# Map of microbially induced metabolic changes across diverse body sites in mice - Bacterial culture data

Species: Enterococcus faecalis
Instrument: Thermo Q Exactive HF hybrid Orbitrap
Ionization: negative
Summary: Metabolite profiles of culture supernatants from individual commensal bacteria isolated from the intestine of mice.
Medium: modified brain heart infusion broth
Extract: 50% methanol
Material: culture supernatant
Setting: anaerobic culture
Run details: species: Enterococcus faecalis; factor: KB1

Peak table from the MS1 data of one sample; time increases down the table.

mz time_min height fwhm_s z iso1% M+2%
235.925 6.05 6.0e4 86 - - -
191.931 6.05 5.1e4 30 - - -
259.056 6.05 1.2e4 8 - - -
387.285 6.05 1.2e4 3 - - -
188.932 6.06 9.9e4 30 - - -
453.233 6.06 6.6e4 8 1 25 -
112.963 6.06 1.5e4 35 - - -
314.207 6.08 5.6e4 10 1 15 -
147.938 6.08 2.3e4 30 - - -
453.197 6.08 2.1e4 5 1 23 -
206.996 6.08 1.6e4 5 - - -
360.195 6.09 2.3e4 6 - - -
253.082 6.09 2.1e4 12 - - -
327.063 6.10 2.4e4 5 - - -
306.093 6.10 2.3e4 20 - - -
258.097 6.10 1.5e4 12 - - -
339.152 6.10 1.2e4 5 - - -
379.087 6.10 1.0e4 5 - - -
144.943 6.11 6.9e4 27 - - -
340.222 6.11 6.0e4 16 1 18 -
311.100 6.11 3.6e4 5 - - -
299.097 6.11 1.7e4 7 - - -
207.930 6.11 1.0e4 34 - - -
150.055 6.13 2.8e4 14 - - -
404.844 6.13 1.1e4 24 - - -
503.285 6.14 9.2e4 6 1 25 -
302.149 6.14 1.2e4 4 - - -
229.045 6.15 3.8e4 5 - - -
191.928 6.15 3.7e4 32 - - -
414.064 6.15 3.1e4 18 1 12 -
172.985 6.15 2.7e4 15 - - -
274.888 6.15 2.1e4 15 - - -
242.077 6.15 2.0e4 4 - - -
192.932 6.15 1.8e4 32 - - -
571.272 6.15 1.3e4 6 - - -
118.930 6.15 1.2e4 14 - - -
123.911 6.18 1.9e4 11 - - -
426.836 6.18 1.1e4 18 - - -
306.156 6.19 6.7e4 4 1 14 -
283.126 6.19 3.7e4 4 - - -
352.161 6.19 1.2e4 4 - - -
113.007 6.21 7.4e4 5 - - -
363.113 6.21 2.4e4 6 - - -
273.071 6.21 2.0e4 7 - - -
329.114 6.21 1.5e4 5 - - -
351.113 6.21 1.2e4 7 - - -
261.126 6.22 6.0e4 4 1 13 -
112.976 6.22 1.1e4 10 - - -
112.963 6.24 8.1e4 3 - - -
283.119 6.24 3.4e4 4 - - -
267.091 6.24 2.0e4 5 - - -
395.892 6.24 1.5e4 5 - - -
295.053 6.24 1.0e4 7 - - -
182.873 6.25 3.2e4 19 - - -
123.911 6.25 3.1e4 4 - - -
702.309 6.25 1.4e4 6 1 42 -
113.008 6.26 9.8e4 3 - - -
84.990 6.26 9.5e4 14 - - -
453.197 6.26 3.2e4 5 1 22 -
112.992 6.26 2.0e4 21 - - -
112.975 6.26 1.8e4 3 - - -
293.149 6.26 1.3e4 5 - - -
243.061 6.26 1.1e4 6 - - -
634.322 6.27 3.5e4 8 1 35 -
152.977 6.27 1.5e4 29 - - -
219.983 6.27 1.4e4 28 - - -
129.975 6.28 3.2e4 32 - - -
299.918 6.28 3.0e4 33 - - -
263.139 6.28 2.4e4 4 - - -
394.194 6.28 1.9e4 22 - - -
475.179 6.28 1.4e4 5 - - -
165.902 6.28 1.2e4 14 - - -
121.913 6.29 8.2e4 14 - - -
112.976 6.29 2.6e4 3 - - -
112.975 6.29 2.4e4 3 - - -
190.842 6.29 1.3e4 9 - - -
98.906 6.29 1.3e4 21 - - -
330.898 6.29 1.1e4 26 - - -
123.911 6.30 3.7e4 5 - - -
112.978 6.31 3.4e4 3 - - -
220.964 6.31 1.0e4 24 - - -
151.996 6.32 3.2e4 33 - - -
358.179 6.32 1.3e4 17 - - -
179.879 6.32 1.3e4 42 - - -
316.165 6.32 1.1e4 5 - - -
344.217 6.32 1.0e4 4 - - -
328.902 6.33 3.3e4 28 - - -
356.005 6.33 3.0e4 2 - - -
112.975 6.33 2.6e4 3 - - -
249.032 6.33 2.1e4 6 - - -
402.911 6.33 1.8e4 22 - - -
146.908 6.33 1.2e4 8 - - -
251.802 6.33 1.0e4 29 - - -
360.972 6.34 6.0e4 25 1 10 -
192.928 6.34 4.8e4 13 - - -
428.959 6.34 4.4e4 20 - - -
392.894 6.34 3.7e4 20 - - -
287.970 6.34 2.6e4 27 - - -
367.905 6.34 2.2e4 16 - - -
444.889 6.34 1.4e4 9 - - -
259.918 6.34 1.4e4 22 - - -
648.895 6.34 1.0e4 8 - - -
530.863 6.35 8.5e4 20 1 11 -
224.998 6.35 5.5e4 30 - - -
478.850 6.35 5.0e4 14 - - -
442.892 6.35 3.5e4 20 - - -
538.879 6.35 3.3e4 17 - - -
486.866 6.35 2.6e4 20 - - -
324.906 6.35 2.4e4 25 - - -
564.934 6.35 2.2e4 13 - - -
444.933 6.35 1.8e4 26 - - -
334.924 6.35 1.8e4 22 - - -
512.920 6.35 1.7e4 22 - - -
664.869 6.35 1.6e4 9 - - -
423.944 6.35 1.5e4 8 - - -
424.935 6.35 1.5e4 6 - - -
734.825 6.35 1.4e4 11 - - -
624.034 6.35 1.3e4 18 - - -
538.886 6.35 1.3e4 16 - - -
462.181 6.35 1.2e4 10 - - -
332.999 6.35 1.1e4 8 - - -
84.990 6.36 9.1e4 15 - - -
292.985 6.36 8.2e4 26 - - -
557.257 6.36 4.6e4 7 1 31 -
454.925 6.36 3.3e4 11 - - -
682.811 6.36 2.5e4 16 - - -
422.936 6.36 2.3e4 6 - - -
235.119 6.36 2.3e4 4 - - -
331.001 6.36 2.3e4 9 - - -
510.879 6.36 2.2e4 20 - - -
741.846 6.36 1.4e4 5 - - -
464.876 6.36 1.3e4 17 - - -
725.873 6.36 1.1e4 11 - - -
279.108 6.38 6.8e4 6 1 14 -
355.957 6.38 2.4e4 22 - - -
698.863 6.38 1.9e4 6 - - -
693.231 6.38 1.1e4 6 - - -
234.100 6.39 1.4e4 4 - - -
724.869 6.40 7.8e4 9 - - -
598.850 6.40 5.0e4 18 1 16 -
112.993 6.40 3.1e4 6 - - -
112.975 6.40 2.9e4 6 - - -
496.947 6.40 2.7e4 14 - - -
625.244 6.40 1.9e4 8 1 30 -
526.853 6.40 1.6e4 24 - - -
423.944 6.40 1.4e4 7 - - -
100.933 6.40 1.2e4 7 - - -
398.884 6.40 1.1e4 24 - - -
674.854 6.40 1.0e4 12 - - -
181.975 6.41 1.0e5 23 - - -
453.924 6.41 9.9e4 11 - - -
250.963 6.41 9.4e4 20 - - -
740.843 6.41 7.9e4 12 - - -
688.830 6.41 6.1e4 20 1 13 15
333.924 6.41 5.0e4 21 - - -
470.892 6.41 5.0e4 16 - - -
469.898 6.41 4.9e4 21 - - -
666.838 6.41 2.9e4 16 - - -
112.665 6.41 1.8e4 7 - - -
578.866 6.41 1.7e4 11 - - -
113.307 6.41 1.7e4 6 - - -
580.908 6.41 1.5e4 9 - - -
706.850 6.41 1.5e4 11 - - -
435.892 6.41 1.4e4 15 - - -
632.921 6.41 1.3e4 11 - - -
491.931 6.42 1.5e4 15 - - -
266.931 6.43 6.1e4 24 - - -
182.976 6.43 3.6e4 22 - - -
622.841 6.43 1.7e4 20 - - -
266.937 6.43 1.3e4 22 - - -
410.863 6.44 9.9e4 29 - - -
402.905 6.44 4.8e4 22 - - -
537.885 6.44 4.5e4 16 - - -
265.936 6.44 3.3e4 24 - - -
112.995 6.44 2.6e4 5 - - -
704.804 6.44 1.7e4 15 - - -
673.859 6.44 1.7e4 17 - - -
470.898 6.44 1.6e4 22 - - -
732.856 6.44 1.6e4 8 - - -
229.118 6.44 1.4e4 6 - - -
542.244 6.44 1.3e4 3 - - -
194.891 6.44 1.2e4 16 - - -
463.879 6.44 1.1e4 14 - - -
112.964 6.45 3.7e4 3 - - -
614.824 6.45 3.2e4 23 - - -
396.889 6.45 3.0e4 22 - - -
112.977 6.45 2.9e4 4 - - -
534.064 6.45 2.7e4 25 - - -
376.946 6.45 2.0e4 28 - - -
417.884 6.45 1.4e4 15 - - -
621.846 6.45 1.1e4 16 - - -
334.918 6.46 6.3e4 23 - - -
478.850 6.46 5.7e4 12 - - -
606.867 6.46 2.1e4 15 - - -
602.052 6.46 1.8e4 24 - - -
316.841 6.46 1.2e4 12 - - -
159.869 6.47 5.0e4 6 - - -
556.046 6.47 1.8e4 24 - - -
180.927 6.47 1.7e4 19 - - -
437.275 6.47 1.1e4 15 - - -
144.077 6.47 1.0e4 2 - - -
306.156 6.48 2.1e4 4 - - -
256.919 6.48 2.1e4 34 - - -
113.007 6.49 9.5e4 4 1 4 -
352.161 6.49 1.4e4 4 - - -
112.993 6.50 2.8e4 10 - - -
112.995 6.50 2.2e4 3 - - -
162.967 6.50 1.2e4 5 - - -
620.843 6.51 8.6e4 20 - - -
94.980 6.51 4.0e4 5 - - -
112.978 6.51 3.6e4 3 - - -
546.837 6.51 3.5e4 26 - - -
112.993 6.51 3.3e4 4 - - -
123.911 6.51 2.9e4 6 - - -
399.094 6.51 2.2e4 32 - - -
432.855 6.51 1.9e4 13 - - -
554.854 6.51 1.8e4 22 - - -
630.798 6.51 1.1e4 22 - - -
102.948 6.52 1.0e5 4 - - -
300.191 6.52 5.3e4 10 1 13 -
112.975 6.52 2.5e4 10 - - -
636.816 6.52 2.2e4 20 - - -
418.879 6.52 2.1e4 21 - - -
308.959 6.52 1.9e4 32 - - -
368.178 6.52 1.9e4 10 - - -
485.872 6.52 1.3e4 20 - - -
274.888 6.52 1.3e4 13 - - -
130.963 6.52 1.2e4 17 - - -
182.873 6.53 2.8e4 13 - - -
568.829 6.53 2.4e4 16 - - -
279.134 6.53 1.4e4 4 - - -
282.905 6.53 1.3e4 13 - - -
364.868 6.53 1.3e4 14 - - -
165.902 6.53 1.1e4 14 - - -
280.907 6.54 8.5e4 16 - - -
248.887 6.54 1.3e4 6 - - -
399.090 6.54 1.0e4 13 - - -
113.008 6.55 8.9e4 3 - - -
488.059 6.55 3.2e4 24 - - -
500.842 6.55 2.7e4 15 - - -
129.962 6.55 2.5e4 28 - - -
625.333 6.55 1.6e4 11 1 41 -
327.133 6.55 1.2e4 4 - - -
181.018 6.55 1.1e4 11 - - -
342.875 6.57 6.5e4 17 - - -
198.944 6.57 1.5e4 10 - - -
130.957 6.58 9.1e4 32 - - -
179.055 6.58 3.3e4 8 - - -
268.177 6.58 2.5e4 6 - - -
234.831 6.58 1.3e4 14 - - -
400.086 6.58 1.2e4 12 - - -
562.811 6.58 1.1e4 13 - - -
112.993 6.60 2.6e4 4 - - -
112.978 6.60 2.5e4 3 - - -
112.975 6.60 2.4e4 4 - - -
180.927 6.60 1.2e4 8 - - -
98.906 6.60 1.2e4 10 - - -
84.990 6.61 9.0e4 4 - - -
281.110 6.61 5.1e4 6 1 17 -
420.072 6.61 3.6e4 27 - - -
349.098 6.61 2.3e4 5 - - -
426.836 6.61 1.6e4 12 - - -
259.915 6.61 1.0e4 6 - - -
466.077 6.62 6.6e4 26 - - -
226.801 6.62 2.9e4 15 - - -
550.038 6.62 1.3e4 21 - - -
113.008 6.63 1.1e5 3 - - -
192.928 6.63 3.9e4 3 - - -
329.110 6.63 3.6e4 3 - - -
414.064 6.63 3.1e4 12 - - -
112.977 6.63 2.8e4 6 - - -
112.995 6.63 2.4e4 6 - - -
352.085 6.63 2.3e4 32 - - -
482.051 6.63 2.2e4 14 - - -
397.244 6.63 1.8e4 9 - - -
226.799 6.63 1.7e4 16 - - -
504.033 6.63 1.0e4 15 - - -
224.802 6.64 1.1e5 15 - - -
159.869 6.64 8.7e4 10 - - -
261.123 6.64 8.6e4 5 1 15 -
228.797 6.64 1.2e4 10 - - -
254.904 6.65 1.1e5 3 - - -
322.891 6.65 9.1e4 3 - - -
374.905 6.65 8.2e4 4 - - -
308.915 6.65 7.8e4 3 - - -
364.876 6.65 7.7e4 2 - - -
182.896 6.65 6.7e4 19 - - -
390.879 6.65 4.1e4 4 - - -
324.888 6.65 3.2e4 3 - - -
316.873 6.65 3.0e4 3 - - -
92.920 6.65 2.1e4 4 - - -
247.111 6.65 2.0e4 5 - - -
384.860 6.65 1.6e4 4 - - -
338.865 6.65 1.5e4 2 - - -
120.927 6.66 6.1e4 15 - - -
183.847 6.66 5.7e4 2 - - -
234.847 6.66 4.1e4 14 - - -
94.907 6.66 3.5e4 2 - - -
138.906 6.66 2.8e4 18 - - -
162.877 6.67 5.5e4 2 - - -
127.870 6.67 4.8e4 9 - - -
102.976 6.67 2.4e4 12 - - -
119.946 6.67 2.4e4 13 - - -
265.850 6.67 1.7e4 3 - - -
394.006 6.67 1.4e4 9 - - -
267.847 6.67 1.3e4 2 - - -
444.672 6.68 7.9e4 10 - - -
298.750 6.68 6.6e4 7 - - -
346.726 6.68 6.6e4 8 - - -
221.902 6.68 3.4e4 11 - - -
332.749 6.68 3.1e4 7 - - -
242.789 6.68 2.8e4 6 - - -
220.797 6.68 2.8e4 7 - - -
406.681 6.68 2.5e4 6 - - -
592.536 6.68 2.4e4 7 - - -
464.640 6.68 2.4e4 9 - - -
439.985 6.68 2.3e4 7 - - -
420.658 6.68 2.2e4 7 - - -
182.834 6.68 2.1e4 7 - - -
211.873 6.68 1.8e4 4 - - -
336.713 6.68 1.6e4 5 - - -
564.582 6.68 1.5e4 10 - - -
286.139 6.68 1.5e4 13 - - -
437.719 6.68 1.4e4 2 - - -
178.858 6.68 1.4e4 6 - - -
555.902 6.68 1.3e4 8 - - -
497.675 6.68 1.2e4 4 - - -
222.794 6.68 1.2e4 9 - - -
250.879 6.68 1.2e4 5 - - -
499.672 6.68 1.1e4 4 - - -
453.693 6.68 1.1e4 3 - - -
260.814 6.68 1.0e4 4 - - -
322.071 6.69 1.0e5 14 - - -
228.812 6.69 1.0e5 8 - - -
112.896 6.69 1.0e5 9 - - -
340.735 6.69 9.6e4 7 - - -
288.767 6.69 9.6e4 8 - - -
162.800 6.69 7.5e4 9 - - -
442.675 6.69 7.4e4 10 - - -
214.835 6.69 7.3e4 10 - - -
458.649 6.69 7.2e4 8 - - -
160.803 6.69 6.5e4 4 - - -
388.710 6.69 6.3e4 10 - - -
462.643 6.69 6.0e4 9 - - -
382.719 6.69 5.9e4 9 - - -
358.706 6.69 5.9e4 7 - - -
516.607 6.69 5.5e4 7 - - -
404.684 6.69 5.4e4 10 - - -
398.693 6.69 5.2e4 8 - - -
170.854 6.69 5.1e4 9 - - -
504.627 6.69 5.0e4 10 - - -
166.834 6.69 4.7e4 6 - - -
418.661 6.69 4.5e4 8 - - -
416.664 6.69 4.4e4 7 - - -
360.703 6.69 4.2e4 7 - - -
274.791 6.69 4.2e4 10 - - -
476.619 6.69 3.9e4 7 - - -
156.877 6.69 3.9e4 9 - - -
474.622 6.69 3.8e4 7 - - -
166.836 6.69 3.0e4 6 - - -
534.578 6.69 2.9e4 7 - - -
558.591 6.69 2.4e4 10 - - -
362.700 6.69 2.3e4 7 - - -
590.539 6.69 2.3e4 4 - - -
511.920 6.69 1.9e4 4 - - -
572.568 6.69 1.8e4 4 - - -
553.905 6.69 1.7e4 9 - - -
492.719 6.69 1.5e4 4 - - -
453.962 6.69 1.4e4 5 - - -
203.889 6.69 1.4e4 4 - - -
472.625 6.69 1.4e4 7 - - -
451.965 6.69 1.3e4 9 - - -
199.751 6.69 1.3e4 7 - - -
170.855 6.69 1.2e4 6 - - -
551.908 6.69 1.2e4 10 - - -
244.786 6.69 1.1e4 4 - - -
174.860 6.69 1.1e4 6 - - -
610.507 6.69 1.1e4 5 - - -
160.827 6.69 1.1e4 4 - - -
162.824 6.69 1.0e4 4 - - -
162.852 6.69 1.0e4 4 - - -
378.033 6.70 9.1e4 12 1 13 67
460.646 6.70 8.4e4 8 - - -
302.744 6.70 6.3e4 7 - - -
518.604 6.70 6.2e4 9 - - -
209.833 6.70 5.1e4 9 - - -
520.601 6.70 5.0e4 9 - - -
500.633 6.70 4.5e4 10 - - -
82.972 6.70 4.4e4 5 - - -
578.560 6.70 4.3e4 9 - - -
356.709 6.70 3.3e4 6 - - -
536.575 6.70 3.1e4 7 - - -
456.652 6.70 3.0e4 9 - - -
562.585 6.70 3.0e4 9 - - -
580.557 6.70 2.6e4 9 - - -
522.598 6.70 2.6e4 9 - - -
390.708 6.70 2.3e4 9 - - -
230.809 6.70 2.1e4 7 - - -
138.859 6.70 2.1e4 8 - - -
184.831 6.70 2.0e4 7 - - -
